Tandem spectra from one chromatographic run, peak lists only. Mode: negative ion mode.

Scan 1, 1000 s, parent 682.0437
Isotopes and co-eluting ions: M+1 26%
strong (>30%): 682.0456 453.0339
medium (5-30%): 650.0531 219.0941 213.0147 143.0107
weak (<5%): 309.8231 173.1391 165.9467 90.0528

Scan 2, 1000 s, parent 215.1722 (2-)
strong (>30%): 157.8629 125.8725
medium (5-30%): 219.1013 195.0072 194.9874 182.8594 166.9928 159.0425 128.9953 126.8803

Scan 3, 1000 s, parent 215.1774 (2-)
strong (>30%): 125.8726
medium (5-30%): 217.3855 195.0077 194.9872 182.8596 166.9924 157.8627 153.1283 128.9953 126.8803

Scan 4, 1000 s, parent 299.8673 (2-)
strong (>30%): 263.8902 262.8821 261.8930 221.8427
medium (5-30%): 260.8857 248.8662 246.8695 219.8458 217.3935 112.9847

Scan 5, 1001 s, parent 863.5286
strong (>30%): 825.7278 741.8312 435.0226 219.1175 219.0916 213.0151

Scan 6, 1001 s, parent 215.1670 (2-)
strong (>30%): 125.8726
medium (5-30%): 194.9883 182.8598 166.9923 159.0419 157.8628 128.9949 126.8805
weak (<5%): 197.1187 195.0065

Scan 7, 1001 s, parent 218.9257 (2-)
strong (>30%): 174.9893 160.8418
medium (5-30%): 199.0000 198.9818 178.9935 170.9874 159.8938 158.8924 142.8981 129.8669

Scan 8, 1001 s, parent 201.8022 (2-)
strong (>30%): 201.8020 166.8329 164.8358 159.8934
weak (<5%): 219.8456 219.4805 160.8916 158.8924 155.8872 141.8678

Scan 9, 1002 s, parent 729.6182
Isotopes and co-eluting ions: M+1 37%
strong (>30%): 535.8265 329.1235 287.2872 229.8696 218.1272 218.1017
medium (5-30%): 313.0547

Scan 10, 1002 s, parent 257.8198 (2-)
strong (>30%): 221.8426 219.8457
weak (<5%): 257.8191 217.5074 217.4820 203.8319 201.8339 181.8375 163.8689 99.9249

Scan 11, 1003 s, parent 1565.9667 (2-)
strong (>30%): 1277.1149 1046.2915 710.8005 710.6552 671.9445 344.2051 258.1841

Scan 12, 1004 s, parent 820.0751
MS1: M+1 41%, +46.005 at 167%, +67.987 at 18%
strong (>30%): 820.0791 215.7751 215.7487
medium (5-30%): 547.7040 497.2189 443.5211 274.9561

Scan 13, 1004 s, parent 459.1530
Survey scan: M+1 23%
strong (>30%): 245.0912
medium (5-30%): 459.1524 215.9578
weak (<5%): 438.9911 358.9951 281.1877 147.0845 140.9279 73.0355 69.9699

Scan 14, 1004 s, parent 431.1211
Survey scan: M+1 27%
strong (>30%): 231.0753 199.0378 173.0583
medium (5-30%): 411.0040 390.9947 231.0094 219.0042 171.0561 162.8396 125.0971

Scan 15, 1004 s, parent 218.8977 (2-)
strong (>30%): 198.9816 174.9895 160.8417
medium (5-30%): 201.8361 198.9988 190.9926 178.9927 170.9872 158.8928 129.8670

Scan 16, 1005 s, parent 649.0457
strong (>30%): 649.0465
medium (5-30%): 435.0239
weak (<5%): 629.0368 580.0526 387.0287 367.0190 347.0131 213.0146 60.9374 60.9340

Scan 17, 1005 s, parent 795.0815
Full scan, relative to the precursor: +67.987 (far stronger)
strong (>30%): 795.0754 424.4451 218.9327 218.9075
medium (5-30%): 68.9389

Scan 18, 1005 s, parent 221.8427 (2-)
strong (>30%): 221.8426 162.8387
medium (5-30%): 215.2689 176.8371
weak (<5%): 203.8316 161.8948 145.8982 121.0287 118.8987 99.9247

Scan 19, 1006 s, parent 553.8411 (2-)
strong (>30%): 215.2760 215.2397 187.9410 162.9334 118.9428
medium (5-30%): 304.8701 301.6544 215.3027 215.2101 215.1833

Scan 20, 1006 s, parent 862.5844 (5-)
strong (>30%): 3582.4590 2487.3420 947.8302 702.6237 301.6554

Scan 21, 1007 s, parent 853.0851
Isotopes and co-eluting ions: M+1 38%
strong (>30%): 853.0876 218.6872 218.6617
medium (5-30%): 350.0506 273.3085 102.5221 91.1678 60.5959

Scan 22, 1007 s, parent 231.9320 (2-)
strong (>30%): 187.9419 186.9343 175.9416 143.9517 142.9436 129.9357 127.8695 116.9278 115.9199 99.9249

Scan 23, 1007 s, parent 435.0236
strong (>30%): 435.0237
weak (<5%): 415.0131 395.0027 374.9877 347.0117 327.0053 306.9988 301.7012 218.1668 218.1414

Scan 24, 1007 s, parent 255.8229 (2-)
strong (>30%): 219.8457
weak (<5%): 255.8230 217.8499 215.3359 201.8336 112.9851

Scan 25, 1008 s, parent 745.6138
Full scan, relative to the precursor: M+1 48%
strong (>30%): 218.9715 60.5856
medium (5-30%): 329.1516 159.5685 94.7893

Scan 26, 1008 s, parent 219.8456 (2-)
strong (>30%): 219.8456
medium (5-30%): 160.8418
weak (<5%): 202.8870 201.8347 187.8892 184.8763 159.8940 158.8855 143.8986 129.8667

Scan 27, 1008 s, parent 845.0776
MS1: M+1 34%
strong (>30%): 845.0735 217.4356
medium (5-30%): 741.2531 634.5461 365.6435 217.4097 153.7116 96.5469 79.4173 60.6466

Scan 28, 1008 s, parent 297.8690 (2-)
strong (>30%): 261.8930 219.8455
medium (5-30%): 260.8851 246.8695
weak (<5%): 297.8699 242.9195 228.9031 224.9090 219.3118 125.8727

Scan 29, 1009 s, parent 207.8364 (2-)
strong (>30%): 163.8466 162.8387 127.8695 125.8725
medium (5-30%): 159.8596 157.8626
weak (<5%): 219.2925 207.8375 164.8949 161.8851

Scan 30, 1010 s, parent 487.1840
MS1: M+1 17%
strong (>30%): 487.1841 259.1071 73.0398
medium (5-30%): 173.0577 85.0396
weak (<5%): 187.9409

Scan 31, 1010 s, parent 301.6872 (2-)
strong (>30%): 265.8871 263.8900 221.8426
medium (5-30%): 264.8813 262.8820 250.8626 248.8669 240.9891 223.8393 219.0820

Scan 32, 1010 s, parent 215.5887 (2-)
strong (>30%): 125.8726
medium (5-30%): 219.0938 194.9870 182.8586 166.9929 157.8626 126.8803
weak (<5%): 195.0057 159.0420 128.9951

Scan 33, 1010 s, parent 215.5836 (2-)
strong (>30%): 157.8626 125.8725
medium (5-30%): 219.3571 194.9877 182.8601 166.9927 126.8802
weak (<5%): 170.8713 153.1280 128.9958

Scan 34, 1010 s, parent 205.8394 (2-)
strong (>30%): 125.8725
medium (5-30%): 161.8495 160.8417 157.8627
weak (<5%): 219.3556 205.8401 164.8955 162.8930 159.8844 123.8773

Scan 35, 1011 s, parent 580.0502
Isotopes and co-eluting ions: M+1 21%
strong (>30%): 580.0505
medium (5-30%): 367.0356
weak (<5%): 560.0450 559.0396 491.0449 268.2197 127.8466 60.9385 60.9353

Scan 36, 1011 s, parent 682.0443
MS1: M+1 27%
strong (>30%): 682.0441 453.0334 213.0146
medium (5-30%): 650.0543 239.0128 229.0098 143.0107 60.9347 60.9313
weak (<5%): 629.0745

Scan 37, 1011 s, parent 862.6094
strong (>30%): 703.2774 301.7030 213.0143 60.9329
medium (5-30%): 419.0718 271.7768 137.1518 120.1638

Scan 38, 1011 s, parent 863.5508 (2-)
strong (>30%): 217.3998 213.0149
medium (5-30%): 65.7079 60.6462

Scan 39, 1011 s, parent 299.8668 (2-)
strong (>30%): 263.8901 261.8930 221.8426
medium (5-30%): 262.8819 260.8859 248.8666 246.8690 219.8458 217.3860 112.9849

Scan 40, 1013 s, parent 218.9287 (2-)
strong (>30%): 215.3143 174.9895 160.8417
medium (5-30%): 215.3405 198.9999 198.9819 178.9928 170.9878 158.8925 157.8851

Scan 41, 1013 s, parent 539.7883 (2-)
strong (>30%): 280.8700 236.8805 218.8690 190.9280 187.9420 174.8780 146.9383 118.9428 102.9479 60.9415

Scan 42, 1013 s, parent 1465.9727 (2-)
strong (>30%): 597.7170 301.5392 219.4995 172.5859
medium (5-30%): 1117.6274 269.9193

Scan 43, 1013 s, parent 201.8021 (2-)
strong (>30%): 201.8020 166.8328 164.8358 159.8934
weak (<5%): 219.8455 160.8920 158.8927 155.8865 141.8674

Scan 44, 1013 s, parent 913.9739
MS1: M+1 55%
strong (>30%): 913.9630 827.9120 778.0496 702.4401 647.1418 541.8478 301.7063 196.0483 110.9229 100.0418

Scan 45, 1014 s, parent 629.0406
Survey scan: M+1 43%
strong (>30%): 629.0398
weak (<5%): 609.0352 252.1504 118.0242 60.9354 52.0149

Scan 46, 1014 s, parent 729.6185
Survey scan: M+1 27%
strong (>30%): 302.1104 219.1170 219.0924 175.9118 57.9180

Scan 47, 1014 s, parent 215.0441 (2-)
strong (>30%): 182.8597 125.8725
medium (5-30%): 219.1045 195.0076 194.9883 170.8704 166.9919 157.8627 128.9952 126.8807

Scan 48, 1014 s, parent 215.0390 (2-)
strong (>30%): 194.9880 182.8591 125.8725
medium (5-30%): 219.1027 166.9925 159.0420 157.8624 153.1281 128.9952 126.8804

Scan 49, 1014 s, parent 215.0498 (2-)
strong (>30%): 194.9876 182.8597 125.8726
medium (5-30%): 195.0072 166.9923 159.0428 157.8627 128.9951 126.8804 116.9950

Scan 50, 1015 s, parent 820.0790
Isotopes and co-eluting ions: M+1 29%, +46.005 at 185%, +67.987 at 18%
strong (>30%): 820.0704 215.7742
medium (5-30%): 386.9066 301.7051 299.6826 215.7483 134.8668 122.8824

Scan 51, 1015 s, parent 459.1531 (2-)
strong (>30%): 245.0912
medium (5-30%): 459.1535 215.7821 215.7446
weak (<5%): 438.9955 301.7097 215.7148 60.9374 60.9344 60.7748

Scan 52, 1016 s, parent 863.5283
strong (>30%): 435.0227 213.0153 191.0697 178.9004 135.8958 128.9817

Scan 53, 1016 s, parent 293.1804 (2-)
strong (>30%): 293.1801 96.9593
weak (<5%): 272.9979 252.9878 244.9846 164.8359 162.8383 92.9949 60.9431 60.9401

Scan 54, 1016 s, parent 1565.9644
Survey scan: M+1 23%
strong (>30%): 1119.4791 710.6659 301.6542
medium (5-30%): 657.3063 325.0340 320.1136 250.5408 197.6804

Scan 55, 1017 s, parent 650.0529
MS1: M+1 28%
strong (>30%): 650.0512
medium (5-30%): 436.0271 435.0230 387.0253 219.0167 218.9899 213.0143
weak (<5%): 348.0175 329.3898 147.9366

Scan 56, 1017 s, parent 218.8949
strong (>30%): 199.0007 198.9813 174.9899 160.8417
medium (5-30%): 190.9932 178.9928 175.0378 170.9870 158.8931 142.8976

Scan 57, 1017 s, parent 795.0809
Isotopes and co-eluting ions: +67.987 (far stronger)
strong (>30%): 795.0768 215.9821 215.9549
medium (5-30%): 173.9486 76.0622 69.8928

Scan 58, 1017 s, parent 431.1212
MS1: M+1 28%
strong (>30%): 231.0752 199.0378 173.0580
medium (5-30%): 411.0042 390.9928 231.0105 215.2535 143.0496
weak (<5%): 211.0684 171.0565

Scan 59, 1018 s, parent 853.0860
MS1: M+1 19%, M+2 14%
strong (>30%): 853.0966
medium (5-30%): 237.2543 213.0141 187.2125 134.0794

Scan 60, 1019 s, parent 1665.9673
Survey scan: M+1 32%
strong (>30%): 1305.9666 1115.9137 861.6375 712.3364 419.4147 407.4479 353.1367 301.6401 163.1899 131.6350

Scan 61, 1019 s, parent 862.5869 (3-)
strong (>30%): 702.1634 435.0227 301.7040

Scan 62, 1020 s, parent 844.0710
strong (>30%): 677.3254 218.9883 115.9199
medium (5-30%): 480.4681 199.2567

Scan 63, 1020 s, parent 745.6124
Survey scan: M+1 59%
strong (>30%): 218.1558
medium (5-30%): 671.8395 551.2836 417.0420 290.7001 215.2739 184.7804 80.0814

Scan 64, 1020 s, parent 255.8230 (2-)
strong (>30%): 219.8456
weak (<5%): 217.8504 201.8346 179.8396 161.8895 112.9852

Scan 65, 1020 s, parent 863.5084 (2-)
strong (>30%): 702.4774 702.3549 561.2275 289.1188 273.8893 213.0150 211.5289 155.0297 60.9340 60.9310

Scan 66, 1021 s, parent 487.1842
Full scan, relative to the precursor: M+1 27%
strong (>30%): 487.1838 259.1069 73.0398
medium (5-30%): 173.0581 85.0399
weak (<5%): 446.9970 426.9870 373.1363 187.9442 58.0880

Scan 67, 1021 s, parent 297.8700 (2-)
strong (>30%): 261.8930 219.8455
medium (5-30%): 260.8851 246.8696
weak (<5%): 297.8692 242.9185 228.9027 219.0099 134.8941 125.8723

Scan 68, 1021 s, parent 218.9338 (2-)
strong (>30%): 174.9897 160.8417
medium (5-30%): 201.8349 199.0005 198.9816 190.9929 178.9926 175.0376 170.9874 158.8927

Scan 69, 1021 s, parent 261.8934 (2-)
strong (>30%): 261.8927 246.8695 219.8457 160.8418
medium (5-30%): 243.8105 242.9188 228.9026 223.8394 210.8924 153.8681

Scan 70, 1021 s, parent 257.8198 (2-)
strong (>30%): 221.8426 219.8456
weak (<5%): 257.8206 218.1164 218.0906 203.8320 181.8373

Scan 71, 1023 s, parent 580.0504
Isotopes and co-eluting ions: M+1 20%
strong (>30%): 580.0507
medium (5-30%): 367.0365
weak (<5%): 560.0460 559.0386 491.0477 298.8891 60.9359

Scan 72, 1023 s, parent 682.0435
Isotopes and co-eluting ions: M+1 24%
strong (>30%): 682.0452 453.0343 213.0143
medium (5-30%): 650.0544 229.0108 219.0912 143.0109 92.9947
weak (<5%): 160.8429 91.8854

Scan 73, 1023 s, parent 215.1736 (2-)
strong (>30%): 125.8725
medium (5-30%): 219.0989 195.0066 194.9872 182.8595 166.9921 159.0421 157.8626 128.9949 126.8801

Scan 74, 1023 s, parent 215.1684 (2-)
strong (>30%): 125.8726
medium (5-30%): 219.0978 195.0072 194.9874 182.8596 166.9921 157.8628 128.9954 126.8799
weak (<5%): 159.0420

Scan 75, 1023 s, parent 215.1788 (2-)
strong (>30%): 125.8725
medium (5-30%): 219.0960 195.0071 194.9872 182.8596 166.9922 159.0421 157.8627 128.9950 126.8802

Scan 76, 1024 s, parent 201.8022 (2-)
strong (>30%): 201.8020 166.8328 164.8358 159.8934
weak (<5%): 219.8459 215.5501 160.8922 158.8925 155.8867 141.8677

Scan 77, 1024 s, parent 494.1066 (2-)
strong (>30%): 458.1308 222.8505 220.8531 215.5644 215.5281
medium (5-30%): 494.1096 456.1313 301.7136 204.8384 184.8766

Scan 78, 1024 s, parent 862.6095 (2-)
strong (>30%): 215.3269
medium (5-30%): 227.2978 213.0144 115.3715 103.6288 94.8244 60.8489

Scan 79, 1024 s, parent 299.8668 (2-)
strong (>30%): 263.8901 261.8930 221.8426
medium (5-30%): 262.8822 260.8843 248.8670 246.8693 219.8454 217.3786 112.9847

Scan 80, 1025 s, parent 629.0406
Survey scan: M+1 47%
strong (>30%): 629.0404
weak (<5%): 609.0354 459.0792 416.0290 270.1386 198.1684 140.9566 91.9385 76.0476 68.9092

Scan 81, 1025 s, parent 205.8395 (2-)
strong (>30%): 125.8725
medium (5-30%): 161.8495 160.8417 157.8627
weak (<5%): 205.8395 174.8607 164.8953 162.8931 159.8848 123.8774

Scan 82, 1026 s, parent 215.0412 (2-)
strong (>30%): 182.8602 125.8725
medium (5-30%): 219.1154 195.0076 194.9877 166.9926 159.0425 157.8630 128.9955 116.9951

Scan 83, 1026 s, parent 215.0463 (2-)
strong (>30%): 194.9874 182.8597 157.8627 125.8725
medium (5-30%): 219.1085 195.0068 166.9919 159.0423 128.9953 126.8801

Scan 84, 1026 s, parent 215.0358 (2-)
strong (>30%): 194.9877 182.8594 125.8725
medium (5-30%): 219.0886 197.1186 166.9921 159.0424 157.8628 128.9956 126.8806

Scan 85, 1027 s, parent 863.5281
strong (>30%): 701.3547 648.0036 301.7065 248.1153 213.0156 187.0270 60.9366

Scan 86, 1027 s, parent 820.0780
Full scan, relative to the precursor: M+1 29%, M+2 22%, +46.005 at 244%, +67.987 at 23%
strong (>30%): 820.0760 215.7702
medium (5-30%): 256.8932 237.9657 118.0163 100.9368 81.9929

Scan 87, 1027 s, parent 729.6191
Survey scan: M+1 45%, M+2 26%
strong (>30%): 705.8714 705.7300 353.0152 60.9403 60.9372 60.8933

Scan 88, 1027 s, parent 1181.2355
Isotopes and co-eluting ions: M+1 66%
strong (>30%): 1181.2279 705.8639
medium (5-30%): 705.9918 301.7108 193.7988 106.1396

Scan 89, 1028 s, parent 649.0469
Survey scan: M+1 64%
strong (>30%): 649.0464
medium (5-30%): 435.0236 218.9930
weak (<5%): 580.0528 573.1829 367.0134 347.0125 327.0055 219.0191 213.0144

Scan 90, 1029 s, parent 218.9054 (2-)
strong (>30%): 215.9704 199.0000 198.9816 174.9897 160.8418
medium (5-30%): 201.8359 178.9924 170.9876 158.8930 142.8975

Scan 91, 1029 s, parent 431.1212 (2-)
strong (>30%): 231.0755 199.0378 173.0582
medium (5-30%): 431.1151 411.0027 390.9923 370.9978 231.0093 219.0028 60.5842

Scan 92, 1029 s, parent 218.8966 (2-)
strong (>30%): 174.9897 160.8417
medium (5-30%): 199.0007 198.9807 190.9929 178.9932 170.9877 159.8940 158.8929 142.8975

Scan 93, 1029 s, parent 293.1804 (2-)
strong (>30%): 293.1800 96.9592
medium (5-30%): 217.4882
weak (<5%): 272.9960 252.9894 250.9430 244.9843 230.2376 92.9949 60.6405

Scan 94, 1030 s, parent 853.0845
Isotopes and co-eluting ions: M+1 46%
strong (>30%): 853.0892
medium (5-30%): 461.1470 452.7758 286.3058 146.9162

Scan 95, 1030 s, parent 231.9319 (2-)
strong (>30%): 187.9418 186.9340 175.9416 143.9515 142.9437 127.8696 116.9278 115.9198 100.9327 99.9249

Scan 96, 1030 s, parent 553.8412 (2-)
strong (>30%): 218.9356 187.9413 162.9324 118.9428 60.5874
medium (5-30%): 479.0579 415.9411 280.8684 236.8789 92.1409

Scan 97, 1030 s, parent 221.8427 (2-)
strong (>30%): 221.8426 162.8387
medium (5-30%): 176.8370
weak (<5%): 218.9109 203.8324 161.8940 160.8857 145.8985 121.0283 118.8990

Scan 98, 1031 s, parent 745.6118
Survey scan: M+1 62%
strong (>30%): 218.9768
medium (5-30%): 285.8178 228.0070 158.9279 69.0568

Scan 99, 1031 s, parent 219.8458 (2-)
strong (>30%): 219.8456
medium (5-30%): 160.8418
weak (<5%): 202.8863 201.8348 187.8887 184.8765 159.8942 158.8855 143.8983 129.8665

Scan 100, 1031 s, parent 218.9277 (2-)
strong (>30%): 174.9897 160.8418
medium (5-30%): 201.8343 198.9997 198.9821 190.9924 178.9937 170.9873 159.8935 142.8977

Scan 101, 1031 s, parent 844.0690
strong (>30%): 703.2983 581.3649 533.7876 408.8738 144.1212 60.9370 60.9179 58.9526

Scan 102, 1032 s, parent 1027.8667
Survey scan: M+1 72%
strong (>30%): 912.7330 789.8395 703.3840 703.2645 584.9508 359.2781 304.9665 108.9650

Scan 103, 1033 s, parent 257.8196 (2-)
strong (>30%): 221.8426 219.8457
weak (<5%): 257.8195 219.0895 203.8311 181.8370

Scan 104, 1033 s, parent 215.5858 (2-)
strong (>30%): 125.8725
medium (5-30%): 219.0911 194.9870 182.8598 166.9924 157.8627 126.8803
weak (<5%): 195.0070 170.8699 122.8933

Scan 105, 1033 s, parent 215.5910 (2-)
strong (>30%): 125.8725
medium (5-30%): 194.9878 182.8585 166.9925 157.8627 126.8805
weak (<5%): 170.8703 159.0422 60.7567 60.7536

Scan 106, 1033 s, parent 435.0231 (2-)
strong (>30%): 435.0236
weak (<5%): 415.0124 374.9901 367.0190 347.0138 327.0053 307.0021 215.9431 215.9169 60.7537

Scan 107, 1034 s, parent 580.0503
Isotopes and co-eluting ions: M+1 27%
strong (>30%): 580.0505
medium (5-30%): 367.0353
weak (<5%): 560.0466 559.0348 540.0388 471.0231 283.1424 132.8457 60.9370 60.9336

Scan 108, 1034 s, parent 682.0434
strong (>30%): 682.0435 453.0345 213.0147
medium (5-30%): 650.0552 239.0113 219.1162 219.0901 143.0112
weak (<5%): 298.3476 224.0863

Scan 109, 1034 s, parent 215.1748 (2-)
strong (>30%): 125.8725
medium (5-30%): 219.0955 194.9877 182.8596 166.9923 159.0428 157.8625 128.9959 126.8807
weak (<5%): 195.0075

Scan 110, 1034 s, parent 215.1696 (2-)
strong (>30%): 157.8626 125.8725
medium (5-30%): 219.1059 195.0069 194.9871 182.8599 166.9926 128.9953 126.8804
weak (<5%): 153.1282

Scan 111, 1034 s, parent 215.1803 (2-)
strong (>30%): 125.8726
medium (5-30%): 219.0817 194.9879 182.8598 166.9922 159.0432 157.8625 128.9954 126.8806
weak (<5%): 195.0073

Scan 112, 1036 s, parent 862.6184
strong (>30%): 747.0413 654.0551 435.0257 395.8228 347.0130 219.1512 213.0150 154.1569 65.0467

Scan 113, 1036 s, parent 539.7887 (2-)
strong (>30%): 280.8706 236.8790 218.8689 218.1676 218.1408 190.9286 187.9416 174.8784 146.9382 102.9483

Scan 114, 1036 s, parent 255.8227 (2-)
strong (>30%): 219.8457
weak (<5%): 255.8220 219.4978 217.8504 201.8354 179.8399 161.8888 112.9847

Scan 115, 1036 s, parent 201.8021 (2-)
strong (>30%): 201.8021 166.8328 164.8358 159.8934
weak (<5%): 219.8460 160.8920 158.8923 155.8869 143.8986 141.8675

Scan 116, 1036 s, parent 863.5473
strong (>30%): 632.3918 518.5444 435.0212 224.2719 213.0157 136.9994 118.0686 60.9337 60.9301

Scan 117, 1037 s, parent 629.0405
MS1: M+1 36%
strong (>30%): 629.0400
weak (<5%): 609.0296 518.6688 347.0041

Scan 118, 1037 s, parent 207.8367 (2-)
strong (>30%): 163.8467 162.8387 127.8696 125.8725
medium (5-30%): 207.8380 159.8597 157.8627
weak (<5%): 176.8582 164.8952 161.8852

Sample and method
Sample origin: Danio rerio
Mass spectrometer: Thermo Q Exactive HF-X Orbitrap
Material: muscle
Time: 4 weeks
Method: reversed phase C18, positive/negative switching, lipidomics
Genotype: tango2 mutant
Sample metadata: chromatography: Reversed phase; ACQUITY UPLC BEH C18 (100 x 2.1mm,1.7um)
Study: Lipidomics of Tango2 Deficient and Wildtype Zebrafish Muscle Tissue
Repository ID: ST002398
